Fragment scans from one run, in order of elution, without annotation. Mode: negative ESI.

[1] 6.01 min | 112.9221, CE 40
mz Abund
53.1127 1474
68.9947 3923
112.9220 9999

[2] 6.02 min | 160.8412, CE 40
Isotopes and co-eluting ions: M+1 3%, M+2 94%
mz Abund
125.8724 72
143.8641 57
160.8414 9999

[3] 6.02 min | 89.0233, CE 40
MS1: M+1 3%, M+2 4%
mz Abund
71.0126 278
87.0075 198
89.0233 9999

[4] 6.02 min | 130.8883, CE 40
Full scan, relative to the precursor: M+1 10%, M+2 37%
mz Abund
115.9212 117
130.8883 9999

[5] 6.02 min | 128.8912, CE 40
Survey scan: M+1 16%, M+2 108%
mz Abund
61.9873 373
88.0393 109
92.9487 110
128.8913 9999

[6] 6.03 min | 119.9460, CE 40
mz Abund
61.9873 9999
119.9457 363

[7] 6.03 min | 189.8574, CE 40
mz Abund
61.9872 1712
102.9477 295
143.8643 9999
144.8642 267
145.8619 1143
161.8746 1225
163.8713 227
189.8571 1079

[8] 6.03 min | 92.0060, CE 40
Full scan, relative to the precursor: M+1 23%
mz Abund
51.5041 9999
57.8811 8881

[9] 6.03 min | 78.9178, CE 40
mz Abund
78.9178 9999
78.9393 76
78.9582 492

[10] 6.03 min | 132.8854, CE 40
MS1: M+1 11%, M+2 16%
mz Abund
92.0242 557
99.9247 446
100.9336 208
115.9193 611
132.8858 9999

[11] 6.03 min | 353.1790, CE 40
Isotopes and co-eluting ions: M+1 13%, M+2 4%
mz Abund
61.9869 94
78.9574 113
79.9562 102
170.0028 200
182.9730 148
183.0115 4548
183.0666 120
184.0165 507
185.0065 129
197.0282 392
199.0066 240
199.9987 94
211.0428 117
225.0611 105
239.0727 142
243.2585 99
297.1129 109
303.0818 127
335.2263 98
353.1781 9999

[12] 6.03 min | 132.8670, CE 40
mz Abund
92.0241 636
99.9245 355
100.9325 297
107.0339 293
115.9194 1124
126.9690 263
132.8663 9999

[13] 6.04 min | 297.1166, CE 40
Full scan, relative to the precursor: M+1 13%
mz Abund
61.9868 355
92.9260 395
93.0334 262
119.9444 410
134.0358 260
155.9862 882
182.9298 258
183.0085 459
219.1366 228
233.1545 2053
297.1135 9999

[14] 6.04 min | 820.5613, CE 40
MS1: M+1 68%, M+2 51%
mz Abund
61.9872 3764
78.9578 663
281.2483 9999
282.2524 1260
613.3262 255
770.5689 3525
771.0867 276
771.5842 1532

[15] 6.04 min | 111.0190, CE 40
mz Abund
60.9923 1787
68.9948 5361
84.8770 1549
111.0202 9999

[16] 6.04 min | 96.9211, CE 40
mz Abund
51.0627 617
78.9580 9368
96.9211 9999

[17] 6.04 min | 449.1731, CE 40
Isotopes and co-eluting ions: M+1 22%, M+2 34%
mz Abund
213.9363 6777
303.1016 9999

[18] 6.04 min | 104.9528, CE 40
mz Abund
51.2748 9999
58.6353 9779

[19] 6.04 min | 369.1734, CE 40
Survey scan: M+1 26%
mz Abund
61.9866 422
92.9261 328
160.8392 399
183.0112 1301
199.0064 2712
213.0194 294
221.0233 367
280.8937 312
311.1643 327
359.8215 307
369.1703 9999

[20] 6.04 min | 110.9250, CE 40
mz Abund
68.9943 4346
100.8560 1603
110.9247 9999

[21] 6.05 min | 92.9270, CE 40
mz Abund
92.9269 9999
92.9788 93

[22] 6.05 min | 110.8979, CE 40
mz Abund
68.9946 9999
110.8975 8403

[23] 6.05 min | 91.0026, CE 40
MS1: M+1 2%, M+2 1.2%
mz Abund
69.9022 9999
73.7344 9472
76.9624 8866

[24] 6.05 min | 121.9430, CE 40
mz Abund
55.0611 284
61.9873 9999
94.0283 355
121.9434 481

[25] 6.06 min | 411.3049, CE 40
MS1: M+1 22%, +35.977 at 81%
mz Abund
71.0470 52
94.9225 65
98.0688 69
145.0972 111
158.9240 51
183.0109 227
289.2146 63
290.2238 167
291.2285 174
303.0453 92
303.1269 134
328.2741 115
346.2838 147
347.2920 341
348.2972 139
349.3065 69
353.1794 651
354.1827 80
355.1896 155
366.3118 97
367.3096 78
411.3052 9999

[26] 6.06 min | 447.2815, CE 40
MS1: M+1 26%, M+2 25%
mz Abund
94.9235 1423
303.0685 1165
411.3033 9999
412.3087 2998
447.2765 4719

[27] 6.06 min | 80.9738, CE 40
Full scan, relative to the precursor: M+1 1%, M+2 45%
mz Abund
80.9157 9999

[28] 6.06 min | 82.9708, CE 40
mz Abund
52.4625 8446
52.6481 9999

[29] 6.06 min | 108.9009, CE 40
mz Abund
56.0127 3027
56.9011 3230
108.9010 9999

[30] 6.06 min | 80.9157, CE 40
mz Abund
67.9303 59
80.9157 9999

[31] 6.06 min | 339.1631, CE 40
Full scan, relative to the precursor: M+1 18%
mz Abund
77.9224 184
160.8392 220
162.8358 697
170.0004 477
183.0115 6835
183.1253 175
184.0170 1070
196.9880 227
197.8043 187
199.0031 445
211.0040 180
214.9878 308
303.1070 459
339.1603 9999

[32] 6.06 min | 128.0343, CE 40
mz Abund
61.9872 4228
74.9448 1025
79.0588 892
109.8889 969
111.9565 861
128.0340 9999

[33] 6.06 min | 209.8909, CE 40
mz Abund
61.9873 9999

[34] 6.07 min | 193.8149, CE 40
mz Abund
158.8459 997
160.8414 9999
193.8152 438

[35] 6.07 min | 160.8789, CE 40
mz Abund
125.8729 9999
143.8638 9709

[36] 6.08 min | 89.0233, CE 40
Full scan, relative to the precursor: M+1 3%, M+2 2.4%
mz Abund
71.0128 191
87.0077 158
89.0234 9999

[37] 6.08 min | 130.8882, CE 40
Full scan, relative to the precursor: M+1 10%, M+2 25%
mz Abund
61.9874 403
80.0700 274
115.9196 548
130.8882 9999

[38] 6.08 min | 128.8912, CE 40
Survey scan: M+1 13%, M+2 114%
mz Abund
61.9874 1577
88.8930 240
128.8916 9999

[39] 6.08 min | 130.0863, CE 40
mz Abund
61.9871 6401
88.0378 1110
119.9848 1009
130.0866 9999

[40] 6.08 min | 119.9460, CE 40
mz Abund
61.9873 9999
119.9460 353

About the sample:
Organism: Homo sapiens
Instrument: Thermo Orbitrap Exploris 120
Material: whole blood
Method: negative ion mode, C18
Run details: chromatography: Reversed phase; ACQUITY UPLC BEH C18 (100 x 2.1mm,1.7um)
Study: Metabolomics characterization of blood samples from patients with maple syrup urine disease (MSUD) in comparison to healthy controls
Accession: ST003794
